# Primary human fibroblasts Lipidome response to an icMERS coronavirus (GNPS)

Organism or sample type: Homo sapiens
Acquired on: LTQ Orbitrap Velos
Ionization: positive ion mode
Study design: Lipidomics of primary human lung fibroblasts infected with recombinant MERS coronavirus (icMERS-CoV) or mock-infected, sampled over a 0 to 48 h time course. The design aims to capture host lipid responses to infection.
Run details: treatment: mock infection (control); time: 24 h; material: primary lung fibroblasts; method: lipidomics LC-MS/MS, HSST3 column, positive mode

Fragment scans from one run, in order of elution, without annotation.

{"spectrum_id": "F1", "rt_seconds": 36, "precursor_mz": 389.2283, "peak_list": [[212.214, 73], [243.095, 116], [257.256, 68], [268.320, 97], [279.147, 113], [305.165, 71], [306.219, 70], [313.327, 117], [315.064, 93], [325.299, 76], [327.225, 116], [329.162, 406], [330.122, 72], [331.237, 105], [344.386, 95], [345.193, 138], [346.268, 87], [353.434, 63], [354.356, 86], [360.134, 180], [371.193, 1000], [372.236, 480]]}

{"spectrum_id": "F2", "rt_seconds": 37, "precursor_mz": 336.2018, "peak_list": [[115.127, 138], [123.084, 86], [131.006, 120], [137.055, 63], [141.053, 63], [153.109, 79], [201.136, 91], [244.119, 71], [249.055, 92], [251.149, 121], [257.168, 75], [261.204, 74], [271.800, 79], [273.175, 105], [274.086, 104], [278.193, 100], [291.135, 270], [292.048, 121], [294.857, 115], [301.115, 304], [318.155, 775], [319.138, 1000]]}

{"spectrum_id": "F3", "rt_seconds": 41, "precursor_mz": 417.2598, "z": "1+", "peak_list": [[155.063, 100], [193.183, 133], [223.091, 150], [269.263, 76], [297.151, 119], [298.702, 282], [329.182, 256], [341.247, 134], [354.159, 234], [357.194, 267], [359.264, 147], [360.101, 103], [369.266, 84], [372.271, 167], [373.163, 116], [375.336, 93], [381.216, 208], [382.268, 128], [387.073, 119], [388.090, 88], [399.160, 1000], [400.195, 887]]}

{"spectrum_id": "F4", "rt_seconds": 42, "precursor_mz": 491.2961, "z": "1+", "peak_list": [[123.009, 74], [153.143, 70], [197.013, 77], [289.097, 112], [297.121, 138], [319.105, 85], [341.164, 110], [359.307, 70], [363.819, 81], [373.190, 113], [385.061, 82], [403.324, 143], [415.355, 271], [431.044, 698], [432.039, 138], [433.381, 411], [447.174, 220], [448.196, 127], [449.320, 158], [456.361, 84], [473.157, 1000], [474.197, 222]]}

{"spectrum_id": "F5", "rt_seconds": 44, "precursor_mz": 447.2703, "peak_list": [[141.187, 63], [289.281, 91], [307.299, 47], [342.980, 60], [371.219, 35], [387.295, 92], [402.432, 42], [403.151, 41], [411.252, 34], [412.261, 31], [429.098, 173], [430.253, 143], [431.116, 1000], [431.922, 71]]}

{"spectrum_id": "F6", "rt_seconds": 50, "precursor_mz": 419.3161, "peak_list": [[85.114, 319], [137.162, 176], [149.050, 183], [231.231, 134], [271.150, 207], [275.171, 1000], [289.080, 121], [293.229, 463], [331.227, 127], [355.333, 157], [356.143, 158], [357.221, 139], [359.273, 259], [361.092, 138], [365.263, 212], [371.317, 157], [374.212, 269], [375.083, 256], [384.067, 204], [398.946, 118], [401.253, 731], [402.391, 529]]}

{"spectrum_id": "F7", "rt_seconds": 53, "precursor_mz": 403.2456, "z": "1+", "peak_list": [[183.080, 105], [197.079, 121], [249.230, 98], [255.090, 314], [277.176, 103], [299.282, 105], [313.135, 214], [313.946, 125], [329.113, 327], [341.318, 170], [343.146, 487], [343.994, 379], [344.974, 106], [358.310, 135], [359.213, 265], [359.993, 137], [364.085, 102], [367.434, 278], [376.731, 105], [385.198, 1000], [386.173, 389], [387.050, 113]]}

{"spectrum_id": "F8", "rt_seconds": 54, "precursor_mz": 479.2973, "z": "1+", "peak_list": [[196.004, 112], [266.074, 164], [294.063, 118], [303.733, 101], [377.047, 132], [379.245, 194], [389.251, 117], [395.216, 115], [405.251, 274], [416.148, 112], [417.162, 112], [419.074, 645], [419.825, 123], [421.175, 517], [433.337, 101], [434.357, 147], [437.181, 227], [443.301, 125], [460.664, 337], [461.398, 1000], [462.264, 523], [470.927, 163]]}

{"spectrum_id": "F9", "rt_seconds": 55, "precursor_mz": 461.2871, "peak_list": [[165.128, 150], [211.040, 102], [255.182, 110], [269.197, 121], [303.231, 118], [341.181, 110], [344.184, 103], [346.971, 173], [380.306, 103], [385.076, 110], [387.076, 225], [389.108, 143], [399.174, 143], [401.020, 476], [415.480, 165], [417.267, 369], [418.877, 157], [425.186, 149], [426.266, 192], [443.212, 1000], [444.307, 505], [445.263, 111]]}

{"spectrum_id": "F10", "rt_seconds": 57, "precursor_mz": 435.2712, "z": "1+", "peak_list": [[208.994, 34], [210.819, 193], [217.097, 36], [307.208, 47], [320.920, 366], [322.912, 1000], [323.735, 32], [325.002, 353], [329.213, 43], [334.060, 44], [339.105, 80], [361.241, 94], [366.224, 33], [375.056, 62], [377.090, 57], [389.272, 40], [391.125, 95], [405.278, 42], [417.160, 463], [418.022, 111]]}

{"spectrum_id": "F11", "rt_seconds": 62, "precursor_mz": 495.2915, "peak_list": [[235.102, 152], [279.198, 133], [281.016, 147], [309.171, 134], [337.104, 112], [363.302, 144], [365.056, 155], [377.379, 140], [393.120, 173], [405.031, 109], [406.129, 131], [408.229, 201], [419.180, 287], [435.236, 981], [437.216, 575], [439.317, 321], [451.135, 315], [459.164, 168], [463.802, 146], [477.218, 1000], [478.198, 382], [486.907, 150]]}

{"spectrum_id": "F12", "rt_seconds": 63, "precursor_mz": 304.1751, "peak_list": [[113.059, 111], [157.074, 115], [160.129, 96], [195.198, 48], [210.248, 89], [225.155, 41], [232.023, 100], [241.225, 108], [244.182, 290], [246.117, 55], [248.178, 151], [259.975, 120], [262.321, 36], [271.274, 73], [286.215, 660], [287.169, 1000], [289.236, 140]]}

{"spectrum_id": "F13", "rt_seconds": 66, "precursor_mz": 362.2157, "peak_list": [[113.119, 70], [138.820, 54], [181.057, 67], [185.126, 35], [229.082, 36], [232.193, 95], [235.277, 33], [284.296, 49], [285.173, 115], [299.069, 119], [299.862, 41], [305.147, 33], [309.296, 43], [317.269, 135], [321.064, 37], [327.142, 269], [327.968, 33], [340.275, 47], [343.008, 41], [344.293, 244], [345.251, 1000], [346.117, 54]]}

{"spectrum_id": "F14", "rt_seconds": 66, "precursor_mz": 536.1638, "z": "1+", "peak_list": [[149.045, 492], [167.056, 160], [221.084, 99], [223.064, 103], [225.043, 35], [239.095, 68], [281.051, 556], [299.062, 1000], [326.965, 34], [341.018, 74], [344.977, 193], [359.029, 150], [415.037, 451]]}

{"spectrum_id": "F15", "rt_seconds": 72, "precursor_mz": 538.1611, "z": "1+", "peak_list": [[149.045, 977], [150.044, 123], [151.042, 258], [167.056, 312], [169.052, 76], [221.085, 120], [223.066, 92], [225.045, 93], [239.094, 71], [281.051, 418], [282.052, 209], [283.049, 529], [299.062, 836], [300.062, 365], [301.059, 1000], [328.965, 64], [343.015, 79], [344.976, 161], [345.976, 121], [346.974, 461], [361.027, 154], [417.035, 252]]}

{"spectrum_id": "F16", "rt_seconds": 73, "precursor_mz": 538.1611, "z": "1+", "peak_list": [[281.078, 64], [283.135, 103], [505.219, 343], [520.235, 70], [521.213, 1000]]}

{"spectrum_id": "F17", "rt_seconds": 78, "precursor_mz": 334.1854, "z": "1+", "peak_list": [[101.043, 158], [109.137, 230], [113.054, 135], [123.045, 117], [149.084, 238], [155.138, 136], [157.151, 307], [167.083, 261], [171.059, 427], [204.107, 146], [229.182, 107], [241.173, 199], [243.151, 111], [256.907, 183], [271.182, 179], [275.018, 106], [288.168, 173], [290.267, 107], [291.299, 129], [299.296, 111], [316.235, 619], [317.232, 1000]]}

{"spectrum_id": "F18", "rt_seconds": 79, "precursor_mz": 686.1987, "peak_list": [[149.045, 321], [221.084, 438], [223.081, 129], [225.043, 320], [226.043, 128], [239.095, 261], [285.012, 140], [299.063, 236], [301.059, 151], [341.018, 341], [342.019, 217], [343.016, 416], [355.071, 619], [356.071, 387], [357.068, 770], [359.029, 819], [360.029, 417], [361.026, 983], [402.983, 156], [429.090, 477], [430.089, 338], [431.087, 1000]]}

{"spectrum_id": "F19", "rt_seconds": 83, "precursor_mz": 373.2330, "peak_list": [[154.167, 84], [166.015, 72], [170.212, 97], [187.100, 74], [197.159, 105], [231.241, 103], [243.130, 118], [260.298, 100], [261.201, 144], [267.089, 192], [268.179, 79], [271.266, 71], [278.133, 78], [287.110, 102], [311.139, 229], [313.196, 337], [315.289, 128], [329.096, 266], [337.386, 245], [355.380, 1000], [356.324, 617], [357.178, 817]]}

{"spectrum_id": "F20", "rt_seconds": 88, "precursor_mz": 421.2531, "peak_list": [[179.123, 93], [183.039, 105], [195.080, 71], [221.118, 78], [231.169, 77], [260.156, 79], [277.098, 152], [309.284, 70], [311.292, 101], [323.118, 70], [333.295, 124], [357.815, 74], [359.212, 91], [361.076, 347], [363.099, 260], [376.422, 301], [377.271, 176], [379.270, 103], [385.296, 179], [393.172, 78], [403.100, 1000], [404.191, 206]]}

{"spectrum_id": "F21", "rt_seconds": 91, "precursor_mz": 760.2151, "peak_list": [[149.045, 536], [167.055, 175], [221.085, 398], [225.044, 287], [239.095, 194], [281.052, 493], [283.049, 227], [299.062, 1000], [300.063, 359], [301.060, 372], [341.018, 140], [355.069, 327], [356.071, 193], [357.069, 285], [359.029, 500], [360.030, 262], [361.026, 302], [415.036, 371], [416.037, 265], [417.035, 462], [431.088, 201], [505.108, 169]]}

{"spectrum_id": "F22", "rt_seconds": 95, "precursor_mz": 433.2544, "peak_list": [[98.984, 1000], [208.953, 223], [210.950, 259], [212.947, 38], [320.919, 44], [322.916, 32]]}

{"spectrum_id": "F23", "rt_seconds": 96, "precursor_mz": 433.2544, "peak_list": [[208.976, 85], [210.986, 110], [275.108, 56], [293.140, 34], [318.990, 128], [320.904, 1000], [322.102, 47], [322.921, 608], [323.910, 52], [345.076, 81], [373.135, 43], [388.985, 43], [398.299, 34], [415.169, 136], [416.297, 148]]}

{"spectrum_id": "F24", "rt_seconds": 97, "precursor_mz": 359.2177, "peak_list": [[123.063, 99], [207.099, 188], [209.168, 98], [223.265, 67], [231.100, 94], [238.999, 148], [246.222, 92], [256.233, 58], [257.916, 130], [275.132, 90], [285.106, 88], [287.158, 68], [298.235, 61], [299.100, 138], [303.158, 83], [313.171, 73], [315.152, 278], [320.033, 128], [324.218, 148], [341.131, 1000], [342.246, 546], [342.968, 109]]}

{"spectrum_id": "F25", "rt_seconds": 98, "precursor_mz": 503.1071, "peak_list": [[221.154, 120], [281.118, 1000], [295.138, 51], [299.245, 65], [340.306, 57], [341.157, 135], [380.335, 47], [397.290, 56], [415.144, 297], [421.329, 58], [423.147, 93], [429.157, 59], [439.493, 54], [441.115, 65], [445.243, 83], [449.434, 55], [459.107, 118], [467.330, 79], [468.224, 69], [472.458, 55], [485.142, 342], [486.243, 204]]}

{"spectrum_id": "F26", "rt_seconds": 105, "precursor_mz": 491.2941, "peak_list": [[285.134, 141], [287.176, 93], [307.101, 118], [319.143, 119], [351.406, 89], [361.320, 88], [363.214, 158], [375.071, 90], [387.139, 117], [397.261, 120], [403.197, 263], [428.243, 94], [431.175, 573], [432.060, 208], [433.407, 289], [434.281, 95], [438.217, 109], [447.141, 228], [470.203, 115], [473.302, 1000], [474.467, 301], [491.297, 393]]}

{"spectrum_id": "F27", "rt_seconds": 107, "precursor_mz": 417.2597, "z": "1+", "peak_list": [[225.135, 62], [280.979, 59], [313.105, 134], [315.239, 64], [319.112, 74], [328.969, 160], [331.187, 60], [343.130, 65], [345.030, 72], [354.366, 113], [355.300, 89], [357.162, 219], [358.048, 72], [359.285, 74], [371.661, 79], [372.725, 225], [373.425, 107], [374.238, 58], [382.378, 103], [398.341, 105], [399.187, 1000], [400.210, 338]]}

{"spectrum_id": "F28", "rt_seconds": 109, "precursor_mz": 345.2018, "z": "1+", "peak_list": [[183.194, 145], [202.915, 87], [213.131, 185], [216.247, 53], [255.119, 69], [267.242, 57], [271.158, 266], [273.293, 79], [275.283, 72], [283.174, 74], [285.150, 279], [287.221, 245], [299.311, 62], [300.298, 61], [301.141, 66], [302.047, 93], [304.070, 216], [306.959, 53], [310.221, 135], [317.153, 51], [327.250, 1000], [328.187, 466]]}

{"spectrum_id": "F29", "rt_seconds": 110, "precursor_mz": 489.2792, "peak_list": [[197.112, 152], [209.091, 147], [327.287, 303], [328.300, 253], [329.113, 193], [341.160, 266], [357.236, 129], [369.260, 272], [381.170, 146], [386.104, 150], [388.867, 191], [398.665, 236], [401.155, 845], [405.253, 137], [426.245, 160], [429.262, 155], [430.233, 155], [431.197, 168], [445.272, 247], [471.273, 1000], [472.231, 785], [481.382, 170]]}

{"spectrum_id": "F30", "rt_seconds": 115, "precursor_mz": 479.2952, "peak_list": [[319.966, 68], [322.256, 90], [324.350, 93], [333.150, 117], [345.186, 79], [351.367, 96], [365.135, 85], [372.228, 107], [373.154, 86], [402.427, 102], [407.187, 82], [417.129, 109], [418.466, 90], [419.230, 270], [419.929, 129], [421.353, 370], [433.393, 77], [435.153, 134], [461.239, 1000], [462.241, 247], [463.133, 60], [470.032, 89]]}

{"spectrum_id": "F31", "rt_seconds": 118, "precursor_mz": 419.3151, "peak_list": [[127.037, 340], [133.144, 61], [149.054, 211], [271.321, 88], [275.155, 1000], [293.287, 403], [299.190, 50], [305.108, 81], [319.024, 51], [337.130, 79], [342.287, 69], [343.260, 58], [345.317, 97], [357.221, 51], [359.084, 183], [360.080, 160], [361.146, 89], [383.303, 119], [384.335, 144], [388.037, 67], [401.100, 546], [402.101, 500]]}

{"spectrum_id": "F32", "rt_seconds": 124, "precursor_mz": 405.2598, "peak_list": [[265.234, 124], [275.243, 104], [277.231, 77], [279.279, 109], [285.070, 84], [287.196, 116], [324.891, 69], [326.218, 89], [331.169, 171], [342.174, 220], [345.224, 338], [347.076, 71], [348.280, 131], [350.801, 112], [359.362, 114], [360.354, 70], [361.235, 192], [363.994, 86], [370.276, 103], [387.191, 1000], [388.237, 862], [389.092, 108]]}

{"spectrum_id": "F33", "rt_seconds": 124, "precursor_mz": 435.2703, "peak_list": [[98.984, 1000], [208.953, 148], [210.950, 324], [212.947, 128], [322.917, 56]]}

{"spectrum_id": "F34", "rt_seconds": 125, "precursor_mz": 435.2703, "peak_list": [[169.077, 31], [211.016, 103], [212.979, 58], [261.043, 37], [287.140, 33], [320.963, 270], [322.900, 1000], [324.955, 260], [326.065, 53], [333.067, 38], [375.206, 60], [389.354, 44], [391.140, 56], [392.053, 50], [417.285, 425], [418.270, 108]]}

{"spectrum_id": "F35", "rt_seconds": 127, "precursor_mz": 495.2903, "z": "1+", "peak_list": [[277.178, 55], [309.205, 104], [319.280, 55], [344.692, 68], [377.227, 118], [393.206, 60], [395.384, 57], [405.705, 118], [407.209, 59], [433.313, 82], [435.164, 130], [436.018, 70], [437.307, 395], [439.286, 166], [450.206, 56], [451.256, 99], [452.026, 55], [454.485, 54], [459.432, 67], [465.971, 106], [477.263, 1000], [478.085, 170]]}

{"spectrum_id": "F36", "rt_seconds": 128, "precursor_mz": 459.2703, "peak_list": [[183.150, 146], [255.181, 221], [269.297, 351], [307.114, 129], [311.230, 250], [329.244, 237], [339.333, 165], [345.103, 142], [355.171, 142], [371.281, 267], [372.762, 191], [385.235, 439], [397.047, 175], [399.180, 522], [400.016, 179], [403.333, 606], [415.389, 363], [418.871, 117], [441.196, 529], [442.191, 1000], [443.095, 144], [450.410, 199]]}

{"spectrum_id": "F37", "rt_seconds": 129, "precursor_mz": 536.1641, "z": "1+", "peak_list": [[149.045, 470], [167.056, 147], [221.084, 98], [223.064, 93], [225.044, 32], [239.095, 69], [281.052, 538], [299.062, 1000], [326.966, 36], [341.018, 69], [344.977, 205], [359.029, 149], [415.037, 446], [503.108, 32]]}

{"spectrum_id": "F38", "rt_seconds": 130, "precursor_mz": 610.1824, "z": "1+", "peak_list": [[149.045, 152], [167.056, 47], [221.084, 235], [239.095, 152], [281.051, 118], [285.010, 269], [299.062, 219], [344.977, 46], [355.070, 1000], [400.985, 98], [415.037, 100], [418.995, 78]]}

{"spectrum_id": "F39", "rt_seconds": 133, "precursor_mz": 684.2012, "peak_list": [[149.045, 214], [167.056, 72], [221.084, 344], [223.064, 51], [225.043, 261], [239.095, 201], [281.052, 108], [285.010, 121], [295.103, 54], [299.062, 199], [341.018, 451], [355.070, 787], [359.029, 1000], [400.986, 93], [415.036, 43], [418.996, 55], [429.089, 771], [475.005, 69], [489.060, 45]]}

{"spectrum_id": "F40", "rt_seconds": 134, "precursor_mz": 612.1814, "peak_list": [[149.045, 336], [167.055, 86], [221.085, 327], [222.085, 83], [223.081, 137], [239.095, 214], [240.096, 56], [241.091, 101], [281.051, 139], [283.049, 83], [285.010, 396], [286.010, 161], [287.007, 270], [299.062, 253], [300.062, 117], [301.059, 176], [355.070, 636], [356.071, 375], [357.068, 1000], [402.984, 138], [417.035, 111], [420.994, 129]]}

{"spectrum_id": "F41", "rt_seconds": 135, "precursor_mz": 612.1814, "peak_list": [[221.130, 40], [281.093, 56], [282.010, 31], [283.070, 50], [355.082, 573], [356.087, 356], [357.073, 1000], [357.905, 32], [371.166, 39], [373.180, 72], [579.287, 67], [595.253, 70]]}

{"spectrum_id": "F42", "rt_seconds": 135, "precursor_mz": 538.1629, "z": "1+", "peak_list": [[149.045, 823], [150.044, 92], [151.042, 222], [167.056, 269], [221.084, 95], [223.065, 111], [239.095, 85], [281.051, 470], [282.051, 204], [283.048, 507], [299.062, 836], [300.062, 406], [301.059, 1000], [343.015, 82], [344.976, 128], [345.978, 89], [346.974, 320], [359.028, 78], [361.026, 199], [415.035, 79], [416.038, 100], [417.035, 676]]}

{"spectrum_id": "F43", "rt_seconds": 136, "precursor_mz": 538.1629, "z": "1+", "peak_list": [[281.111, 87], [282.102, 37], [283.090, 114], [505.185, 369], [520.320, 63], [521.239, 1000]]}

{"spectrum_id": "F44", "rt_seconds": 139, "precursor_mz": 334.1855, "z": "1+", "peak_list": [[109.135, 213], [111.045, 181], [113.050, 177], [115.131, 311], [123.100, 144], [129.074, 119], [141.145, 212], [149.089, 151], [156.957, 176], [167.091, 233], [169.187, 234], [171.126, 305], [187.068, 256], [204.220, 208], [237.128, 118], [244.000, 207], [257.222, 208], [271.168, 183], [274.170, 348], [289.343, 259], [316.233, 382], [317.192, 1000]]}

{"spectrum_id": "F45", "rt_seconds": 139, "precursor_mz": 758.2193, "peak_list": [[147.066, 31], [149.045, 432], [167.056, 145], [221.084, 275], [225.043, 221], [239.095, 210], [281.052, 527], [285.010, 104], [295.104, 41], [299.062, 1000], [341.018, 309], [344.976, 96], [355.071, 494], [359.029, 604], [415.037, 562], [429.090, 284], [475.005, 56], [503.109, 123]]}

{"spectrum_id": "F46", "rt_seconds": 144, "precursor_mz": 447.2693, "peak_list": [[141.098, 107], [289.182, 163], [307.219, 76], [327.213, 39], [343.176, 39], [348.954, 94], [411.369, 55], [412.345, 34], [429.272, 181], [430.264, 229], [431.086, 1000]]}

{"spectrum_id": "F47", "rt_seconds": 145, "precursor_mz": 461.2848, "peak_list": [[227.127, 132], [302.986, 174], [321.207, 106], [326.019, 125], [329.255, 167], [341.141, 115], [361.318, 107], [363.115, 727], [380.307, 133], [381.156, 158], [385.034, 120], [398.336, 136], [401.005, 159], [402.243, 147], [403.418, 187], [411.686, 110], [416.124, 413], [417.231, 197], [418.065, 105], [426.162, 408], [443.291, 1000], [444.295, 894]]}

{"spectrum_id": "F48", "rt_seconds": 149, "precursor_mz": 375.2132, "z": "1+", "peak_list": [[187.105, 86], [193.148, 73], [230.967, 67], [235.207, 142], [255.193, 144], [257.094, 102], [263.087, 132], [265.076, 73], [271.294, 68], [273.196, 111], [275.144, 91], [277.046, 349], [283.155, 78], [303.203, 94], [313.318, 161], [315.157, 192], [331.183, 1000], [340.281, 245], [343.258, 101], [357.202, 905], [358.234, 525], [366.798, 69]]}

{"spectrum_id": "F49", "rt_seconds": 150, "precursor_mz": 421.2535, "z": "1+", "peak_list": [[163.095, 55], [187.193, 62], [290.255, 59], [291.160, 88], [293.121, 95], [297.715, 49], [301.115, 67], [306.025, 53], [309.128, 60], [321.209, 105], [323.139, 156], [323.958, 48], [339.206, 49], [359.226, 65], [361.199, 147], [363.353, 54], [377.238, 214], [385.191, 116], [386.113, 81], [403.217, 1000], [404.276, 363], [413.835, 81]]}

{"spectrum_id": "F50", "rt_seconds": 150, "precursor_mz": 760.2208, "peak_list": [[149.045, 731], [167.056, 205], [221.084, 366], [225.043, 210], [239.096, 224], [281.051, 472], [282.052, 197], [283.050, 230], [299.062, 1000], [300.063, 265], [301.059, 453], [341.018, 232], [355.068, 399], [356.071, 181], [357.068, 228], [359.029, 444], [360.028, 267], [361.027, 365], [415.035, 376], [416.038, 233], [417.035, 491], [431.088, 244]]}

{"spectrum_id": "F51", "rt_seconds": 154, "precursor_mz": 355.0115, "peak_list": [[161.976, 43], [195.167, 31], [261.010, 1000], [262.172, 43], [267.116, 58], [293.166, 41], [295.192, 55], [297.115, 69], [309.200, 128], [310.121, 66], [311.114, 105], [319.188, 97], [323.140, 106], [336.185, 127], [337.189, 637], [338.132, 81], [346.083, 34]]}

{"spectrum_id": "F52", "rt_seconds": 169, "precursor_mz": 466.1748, "peak_list": [[95.086, 99], [97.065, 211], [99.044, 230], [101.060, 115], [106.907, 67], [111.080, 57], [113.060, 171], [115.076, 101], [123.081, 165], [131.070, 88], [133.086, 174], [149.038, 63], [179.047, 536], [180.051, 163], [337.028, 66], [341.282, 67], [377.258, 64], [393.086, 511], [409.118, 601], [410.121, 1000], [449.148, 85], [466.182, 767]]}

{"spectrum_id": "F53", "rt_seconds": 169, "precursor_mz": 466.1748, "peak_list": [[409.181, 81], [410.156, 56], [447.395, 33], [448.517, 192], [449.213, 1000], [457.155, 110], [457.787, 58]]}

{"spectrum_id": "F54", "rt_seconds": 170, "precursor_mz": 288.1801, "peak_list": [[123.071, 67], [225.144, 48], [243.254, 32], [253.147, 145], [256.010, 32], [270.314, 172], [271.160, 1000]]}

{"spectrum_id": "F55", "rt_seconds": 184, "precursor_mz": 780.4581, "peak_list": [[95.049, 31], [99.044, 253], [111.044, 221], [113.060, 58], [117.091, 46], [125.060, 96], [129.055, 86], [131.070, 103], [133.086, 1000], [137.060, 52], [155.070, 195], [173.081, 73], [175.097, 58], [177.112, 164], [184.074, 77], [199.096, 44], [243.123, 30]]}

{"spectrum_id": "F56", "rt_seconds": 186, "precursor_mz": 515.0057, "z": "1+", "peak_list": [[104.993, 339], [186.995, 1000], [268.999, 516]]}

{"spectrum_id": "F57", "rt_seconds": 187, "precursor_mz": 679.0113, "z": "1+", "peak_list": [[104.992, 107], [186.995, 443], [268.999, 1000]]}

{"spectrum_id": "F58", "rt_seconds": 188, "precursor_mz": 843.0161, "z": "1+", "peak_list": [[515.078, 219], [597.104, 64], [679.045, 1000], [761.084, 373]]}

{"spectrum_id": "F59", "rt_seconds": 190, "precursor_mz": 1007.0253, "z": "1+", "peak_list": [[679.157, 66], [761.368, 108], [842.519, 70], [843.158, 1000], [924.572, 48], [925.203, 238], [978.367, 36]]}

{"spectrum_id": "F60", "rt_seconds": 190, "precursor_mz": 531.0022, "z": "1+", "peak_list": [[104.992, 156], [144.985, 265], [186.995, 320], [203.065, 58], [226.988, 1000], [268.999, 236]]}
